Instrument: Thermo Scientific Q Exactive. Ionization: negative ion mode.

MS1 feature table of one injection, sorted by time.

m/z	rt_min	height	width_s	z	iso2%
492.855	5.63	4.3e4	7	-	-
398.977	5.63	4.2e4	6	-	-
314.980	5.64	2.7e5	13	-	-
134.944	5.64	1.6e5	2	-	-
137.996	5.64	6.5e4	11	-	-
437.949	5.64	3.9e4	6	-	-
103.957	5.65	3.0e5	4	-	-
294.903	5.65	1.0e5	8	-	-
147.068	5.66	2.6e5	3	-	-
418.974	5.66	1.3e5	5	-	-
516.951	5.66	8.3e4	4	-	-
403.234	5.66	5.1e4	7	-	-
157.020	5.67	1.1e5	8	-	-
136.967	5.67	4.3e4	5	-	-
299.150	5.67	3.9e4	3	-	-
125.043	5.67	3.8e4	7	-	-
157.033	5.67	3.7e4	5	-	-
157.200	5.67	3.4e4	5	-	-
180.957	5.68	1.8e5	6	-	-
99.045	5.68	1.5e5	5	-	-
120.038	5.68	1.3e5	62	-	-
156.965	5.68	1.2e5	11	-	-
148.950	5.68	6.6e4	7	-	-
293.176	5.68	5.9e4	8	-	-
139.077	5.68	5.1e4	6	-	-
405.213	5.68	5.1e4	9	-	-
144.046	5.68	4.8e4	7	-	-
167.066	5.68	3.8e4	6	-	-
463.255	5.68	3.5e4	5	-	-
221.155	5.68	3.2e4	7	-	-
155.072	5.69	3.2e5	5	-	-
159.965	5.69	2.9e5	14	-	-
205.989	5.69	1.1e5	7	-	-
375.203	5.69	1.0e5	5	-	-
182.955	5.69	9.8e4	6	-	-
112.041	5.69	8.5e4	10	-	-
352.213	5.69	8.3e4	5	-	-
333.156	5.69	8.2e4	5	-	-
519.348	5.69	7.2e4	5	-	-
433.245	5.69	6.5e4	5	-	-
461.276	5.69	6.2e4	4	-	-
301.166	5.69	5.9e4	5	-	-
373.187	5.69	5.7e4	3	-	-
477.271	5.69	5.6e4	5	-	-
93.035	5.69	5.5e4	8	-	-
393.213	5.69	5.4e4	3	-	-
114.020	5.69	5.3e4	6	-	-
377.218	5.69	5.3e4	3	-	-
479.286	5.69	5.3e4	3	-	-
319.176	5.69	5.2e4	5	-	-
153.092	5.69	5.2e4	4	-	-
144.067	5.69	5.1e4	8	-	-
269.212	5.69	4.6e4	6	-	-
315.145	5.69	4.4e4	7	-	-
321.192	5.69	4.1e4	5	-	-
195.103	5.69	4.0e4	6	-	-
289.129	5.69	3.9e4	6	-	-
343.176	5.69	3.9e4	3	-	-
491.287	5.69	3.7e4	3	-	-
493.265	5.69	3.5e4	4	-	-
431.229	5.69	3.3e4	3	-	-
118.993	5.69	3.3e4	11	-	-
219.087	5.69	3.2e4	7	-	-
136.052	5.69	3.1e4	6	-	-
177.092	5.69	3.1e4	5	-	-
113.061	5.70	3.0e5	4	-	-
459.327	5.70	2.1e5	6	1	-
363.203	5.70	1.6e5	5	-	-
305.161	5.70	1.2e5	5	-	-
168.067	5.70	1.2e5	5	-	-
379.198	5.70	1.1e5	5	-	-
317.161	5.70	1.0e5	5	-	-
419.229	5.70	8.8e4	5	-	-
118.041	5.70	8.8e4	6	-	-
217.108	5.70	7.5e4	3	-	-
437.239	5.70	7.4e4	5	-	-
241.108	5.70	6.8e4	5	-	-
137.061	5.70	6.7e4	5	-	-
391.198	5.70	6.1e4	5	-	-
321.156	5.70	5.4e4	4	-	-
183.066	5.70	5.2e4	8	-	-
245.103	5.70	4.6e4	6	-	-
357.192	5.70	4.6e4	10	-	-
403.264	5.70	4.5e4	5	-	-
346.260	5.70	4.5e4	8	-	-
314.005	5.70	4.5e4	5	-	-
495.281	5.70	4.3e4	5	-	-
417.213	5.70	4.2e4	4	-	-
120.017	5.70	4.1e4	2	-	-
167.071	5.70	3.9e4	7	-	-
389.218	5.70	3.9e4	3	-	-
120.987	5.70	3.5e4	5	-	-
417.249	5.70	3.5e4	4	-	-
165.067	5.70	3.2e4	5	-	-
211.134	5.70	3.2e4	6	-	-
535.291	5.70	3.1e4	5	-	-
435.224	5.70	3.1e4	4	-	-
519.317	5.70	3.1e4	3	-	-
108.013	5.71	3.6e5	8	-	-
105.955	5.71	2.6e5	8	-	-
97.066	5.71	1.6e5	5	-	-
135.045	5.71	1.6e5	10	-	-
88.040	5.71	1.3e5	7	-	-
311.169	5.71	1.2e5	8	1	-
148.906	5.71	9.8e4	4	-	-
224.166	5.71	9.1e4	9	-	-
137.025	5.71	8.8e4	8	-	-
204.968	5.71	6.5e4	5	-	-
95.050	5.71	6.2e4	6	-	-
361.187	5.71	6.2e4	6	-	-
331.176	5.71	5.5e4	5	-	-
345.192	5.71	5.4e4	4	-	-
108.046	5.71	5.1e4	7	-	-
235.974	5.71	5.0e4	9	-	-
359.208	5.71	4.9e4	3	-	-
273.134	5.71	4.8e4	7	-	-
124.052	5.71	4.6e4	9	-	-
449.239	5.71	4.5e4	4	-	-
166.051	5.71	4.0e4	6	-	-
71.013	5.71	3.9e4	6	-	-
139.051	5.71	3.8e4	5	-	-
175.061	5.71	3.8e4	4	-	-
109.030	5.71	3.7e4	7	-	-
118.010	5.71	3.7e4	5	-	-
184.098	5.71	3.4e4	7	-	-
345.156	5.71	3.3e4	3	-	-
415.234	5.71	3.3e4	3	-	-
173.118	5.71	3.2e4	6	-	-
126.056	5.72	1.4e5	8	-	-
150.002	5.72	1.4e5	11	-	-
179.919	5.72	1.3e5	6	-	-
215.051	5.72	9.9e4	8	-	-
96.960	5.72	5.7e4	6	-	-
297.153	5.72	5.1e4	9	-	-
130.051	5.72	5.0e4	8	-	-
124.040	5.72	4.8e4	6	-	-
146.025	5.72	4.5e4	8	-	-
151.051	5.72	4.4e4	6	-	-
253.086	5.72	4.2e4	8	-	-
285.182	5.72	3.9e4	5	-	-
227.202	5.72	3.5e4	6	-	-
138.020	5.73	2.2e5	8	-	-
281.108	5.73	1.7e5	3	-	-
243.010	5.73	1.3e5	9	-	-
123.057	5.73	1.2e5	7	-	-
203.092	5.73	5.8e4	6	-	-
122.061	5.73	5.2e4	6	-	-
82.030	5.73	5.1e4	7	-	-
239.060	5.73	5.0e4	10	-	-
181.135	5.73	4.3e4	5	-	-
474.883	5.73	3.8e4	7	-	-
245.845	5.73	3.7e4	2	-	-
118.030	5.73	3.7e4	8	-	-
121.072	5.73	3.5e4	8	-	-
248.973	5.73	3.4e4	6	-	-
125.097	5.73	3.1e4	8	-	-
109.041	5.74	1.2e5	8	-	-
82.041	5.74	8.9e4	8	-	-
99.047	5.74	6.1e4	8	-	-
232.975	5.74	6.1e4	10	-	-
161.082	5.74	4.6e4	5	-	-
236.879	5.74	4.0e4	2	-	-
166.015	5.74	3.8e4	5	-	-
251.097	5.74	3.8e4	3	-	-
137.072	5.74	3.7e4	5	-	-
103.025	5.74	3.2e4	3	-	-
171.958	5.75	3.5e5	4	-	-
104.021	5.75	3.3e5	4	-	-
87.009	5.75	3.0e5	14	-	-
180.923	5.75	2.5e5	2	-	-
162.940	5.75	2.5e5	3	-	-
155.874	5.75	2.1e5	2	-	-
148.907	5.75	2.0e5	2	-	-
116.935	5.75	2.0e5	6	-	-
145.051	5.75	1.7e5	5	-	-
165.038	5.75	1.7e5	5	-	-
186.104	5.75	1.7e5	9	1	-
174.992	5.75	1.6e5	7	-	-
173.956	5.75	1.5e5	4	-	-
116.929	5.75	1.1e5	4	-	-
95.025	5.75	9.8e4	9	-	-
164.042	5.75	8.6e4	3	-	-
195.051	5.75	6.3e4	4	-	-
278.929	5.75	5.7e4	5	-	-
376.906	5.75	4.5e4	6	-	-
193.108	5.75	4.2e4	9	-	-
79.957	5.75	3.4e4	4	-	-
303.233	5.75	3.1e4	3	-	-
94.981	5.76	2.1e5	7	-	-
158.939	5.76	2.0e5	4	-	-
251.071	5.76	2.0e5	14	-	-
74.024	5.76	2.0e5	6	-	-
156.912	5.76	1.7e5	4	-	-
119.976	5.76	1.6e5	5	-	-
159.066	5.76	9.1e4	8	-	-
128.045	5.76	7.8e4	9	-	-
96.970	5.76	7.4e4	10	-	-
116.035	5.76	6.2e4	9	-	-
135.971	5.76	5.0e4	4	-	-
72.993	5.76	4.7e4	6	-	-
90.028	5.76	4.1e4	4	-	-
113.061	5.77	3.4e5	2	-	-
418.974	5.77	2.6e5	2	-	-
157.087	5.77	1.9e5	9	-	-
363.202	5.77	1.8e5	2	-	-
278.986	5.77	1.4e5	2	-	-
333.156	5.77	1.0e5	2	-	-
111.045	5.77	9.3e4	2	-	-
72.009	5.77	9.0e4	5	-	-
120.017	5.77	7.9e4	2	-	-
157.050	5.77	7.1e4	8	-	-
233.155	5.77	6.7e4	10	-	-
245.043	5.77	5.9e4	8	-	-
156.001	5.77	5.8e4	6	-	-
316.978	5.77	3.4e4	4	-	-
240.992	5.78	2.5e5	2	-	-
225.994	5.78	2.4e5	2	-	-
265.075	5.78	2.4e5	2	-	-
190.015	5.78	2.0e5	2	-	-
142.996	5.78	1.8e5	2	-	-
122.024	5.78	1.3e5	5	-	-
137.991	5.78	1.2e5	2	-	-
157.123	5.78	1.1e5	14	-	-
325.184	5.78	1.0e5	9	-	-
140.009	5.78	9.8e4	5	-	-
364.060	5.79	3.7e5	3	-	-
813.014	5.79	2.8e5	3	-	-
446.063	5.79	2.6e5	3	-	-
283.028	5.79	2.4e5	5	-	-
142.074	5.79	2.1e5	3	-	-
390.001	5.79	2.0e5	4	-	-
307.998	5.79	1.8e5	3	-	-
895.017	5.79	1.8e5	2	-	-
264.016	5.79	1.7e5	3	-	-
113.993	5.79	1.2e5	12	-	-
469.349	5.79	1.6e5	2	-	-
171.027	5.79	8.3e4	2	-	-
932.025	5.80	3.8e5	6	-	-
768.522	5.80	3.4e5	2	-	-
387.266	5.80	3.1e5	2	-	-
198.975	5.80	2.5e5	3	-	-
740.003	5.80	1.7e5	4	-	-
282.975	5.80	7.8e4	9	-	-
635.015	5.80	7.2e4	2	-	-
550.621	5.81	3.1e5	4	-	-
973.027	5.81	3.0e5	5	-	-
381.009	5.81	2.6e5	4	-	-
619.020	5.81	2.3e5	8	-	-
463.012	5.81	2.1e5	6	-	-
157.012	5.81	1.6e5	5	-	-
904.009	5.81	1.6e5	3	-	-
82.002	5.82	2.1e5	2	-	-
632.530	5.82	1.1e5	7	-	-
963.051	5.83	3.6e5	5	-	-
472.036	5.83	3.4e5	9	-	-
82.003	5.83	3.4e5	7	-	-
537.016	5.83	3.4e5	10	-	-
444.985	5.83	2.7e5	4	-	-
209.999	5.83	2.5e5	6	-	-
292.003	5.83	1.7e5	3	-	-
715.651	5.83	1.6e5	7	-	-
305.082	5.83	1.0e5	11	-	-
701.023	5.83	9.3e4	12	-	-
142.303	5.83	8.5e4	6	-	-
223.057	5.83	7.9e4	7	-	-
203.032	5.84	2.5e5	4	-	-
141.039	5.84	2.5e5	4	-	-
633.544	5.84	2.0e5	8	-	-
226.027	5.84	1.8e5	8	-	-
225.027	5.85	3.1e5	15	-	-
362.982	5.87	3.6e5	8	-	-
897.499	5.87	3.2e5	15	-	-
718.046	5.87	2.3e5	4	-	-
608.991	5.87	7.5e4	4	-	-
714.423	5.87	7.5e4	11	-	-
80.925	5.87	5.0e4	4	-	-
635.014	5.88	2.2e5	3	-	-
364.979	5.88	1.6e5	7	-	-
292.011	5.88	8.5e4	3	-	-
577.549	5.88	8.1e4	7	-	-
97.027	5.88	7.7e4	10	-	-
526.987	5.88	7.5e4	7	-	-
124.002	5.89	3.4e5	19	-	-
85.595	5.89	6.4e4	4	-	-
809.524	5.90	2.1e5	3	-	-
563.012	5.90	2.0e5	3	-	-
691.187	5.90	2.0e5	9	-	-
374.013	5.90	8.6e4	4	-	-
550.615	5.91	2.6e5	10	-	-
255.233	5.91	2.5e5	2	-	-
130.060	5.91	1.7e5	6	-	-
728.023	5.91	7.8e4	5	-	-
636.043	5.92	2.9e5	4	-	-
727.520	5.92	2.8e5	10	-	-
141.178	5.92	2.7e5	5	-	-
675.039	5.92	2.0e5	3	-	-
141.049	5.92	1.8e5	12	-	-
140.749	5.92	1.3e5	11	-	-
82.003	5.93	3.1e5	3	-	-
686.519	5.93	2.8e5	9	-	-
141.045	5.93	2.1e5	2	-	-
850.524	5.93	2.8e5	9	-	-
632.522	5.93	1.4e5	8	-	-
365.064	5.93	6.8e4	3	-	-
645.517	5.94	1.8e5	6	-	-
85.029	5.94	6.2e4	4	-	-
387.274	5.95	3.8e5	4	-	-
604.014	5.95	3.5e5	12	-	-
142.075	5.95	2.7e5	3	-	-
862.003	5.95	2.3e5	2	-	-
822.004	5.95	2.1e5	8	-	-
469.359	5.95	2.0e5	3	-	-
447.067	5.95	5.8e4	6	-	-
553.012	5.96	2.6e5	4	-	-
891.525	5.96	2.1e5	3	-	-
125.993	5.96	1.3e5	4	-	-
387.784	5.96	1.2e5	11	-	-
97.028	5.96	5.0e4	3	-	-
528.066	5.97	3.9e5	4	-	-
529.037	5.97	7.1e4	4	-	-
238.994	5.98	2.4e5	18	-	-
610.069	5.98	1.8e5	3	-	-
128.005	5.99	1.6e5	6	-	-
973.528	5.99	1.2e5	8	-	-
933.028	5.99	6.5e4	3	-	-
591.024	6.00	2.4e5	8	-	-
533.991	6.00	1.7e5	2	-	-
197.043	6.00	1.3e5	11	-	-
692.072	6.00	1.2e5	10	-	-
769.023	6.00	6.7e4	6	-	-
615.994	6.01	2.8e5	3	-	-
118.970	6.01	2.7e5	6	-	-
658.000	6.01	1.6e5	10	-	-
140.009	6.01	1.6e5	15	-	-
575.996	6.01	1.5e5	4	-	-
986.011	6.01	1.1e5	9	-	-
554.006	6.01	6.1e4	9	-	-
143.071	6.02	1.8e5	11	-	-
780.001	6.02	1.7e5	6	-	-
545.015	6.02	1.5e5	3	-	-
143.075	6.02	1.2e5	2	-	-
141.285	6.02	1.2e5	7	-	-
135.045	6.02	1.1e5	4	-	-
114.020	6.02	3.3e4	5	-	-
346.019	6.03	2.8e5	12	-	-
463.012	6.03	2.5e5	12	-	-
447.035	6.03	1.6e5	6	-	-
627.018	6.03	1.1e5	3	-	-
821.503	6.03	1.1e5	4	-	-
113.025	6.03	5.7e4	4	-	-
873.984	6.03	4.7e4	3	-	-
386.785	6.04	2.7e5	9	-	-
201.057	6.04	2.5e5	14	-	-
428.022	6.04	2.2e5	8	-	-
697.998	6.04	2.2e5	7	-	-
137.991	6.04	1.3e5	6	-	-
157.012	6.04	1.2e5	10	-	-
468.708	6.04	1.2e5	3	-	-
199.009	6.04	9.9e4	8	-	-
125.993	6.04	4.6e4	5	-	-
97.027	6.06	4.9e4	7	-	-
550.620	6.06	4.4e4	5	-	-
283.029	6.07	2.8e5	18	1	-
668.977	6.07	1.0e5	6	-	-
780.502	6.07	8.6e4	6	-	-
327.046	6.07	4.4e4	2	-	-
381.009	6.08	3.8e5	12	-	-
122.022	6.08	1.6e5	8	-	-
750.980	6.08	8.8e4	3	-	-
140.749	6.08	8.5e4	7	-	-
471.009	6.08	8.0e4	3	-	-
222.971	6.08	4.5e4	7	-	-
245.043	6.08	3.0e5	7	-	-
365.032	6.08	1.9e5	6	-	-
197.049	6.08	1.2e5	8	-	-
575.495	6.08	7.6e4	4	-	-
328.984	6.09	2.1e5	22	-	-
417.322	6.09	2.1e5	36	-	-
461.275	6.09	1.0e5	3	-	-
171.027	6.09	1.0e5	6	-	-
586.974	6.09	8.7e4	3	-	-
463.255	6.09	7.5e4	4	-	-
118.010	6.09	3.1e4	10	-	-
307.998	6.10	2.8e5	11	-	-
142.996	6.10	1.4e5	16	-	-
390.294	6.10	1.4e5	21	-	-
472.004	6.10	1.2e5	6	-	-
300.010	6.10	6.7e4	5	-	-
627.975	6.10	6.2e4	6	-	-
137.028	6.10	6.1e4	7	-	-
141.000	6.11	3.1e5	5	-	-
140.993	6.11	2.8e5	6	-	-
141.042	6.11	2.7e5	6	-	-
238.031	6.11	1.9e5	5	-	-
926.965	6.11	6.3e4	7	-	-
97.029	6.11	6.2e4	10	-	-
390.001	6.12	3.8e5	7	-	-
320.034	6.12	3.3e5	5	-	-
402.037	6.12	2.6e5	6	-	-
566.043	6.12	8.6e4	4	-	-
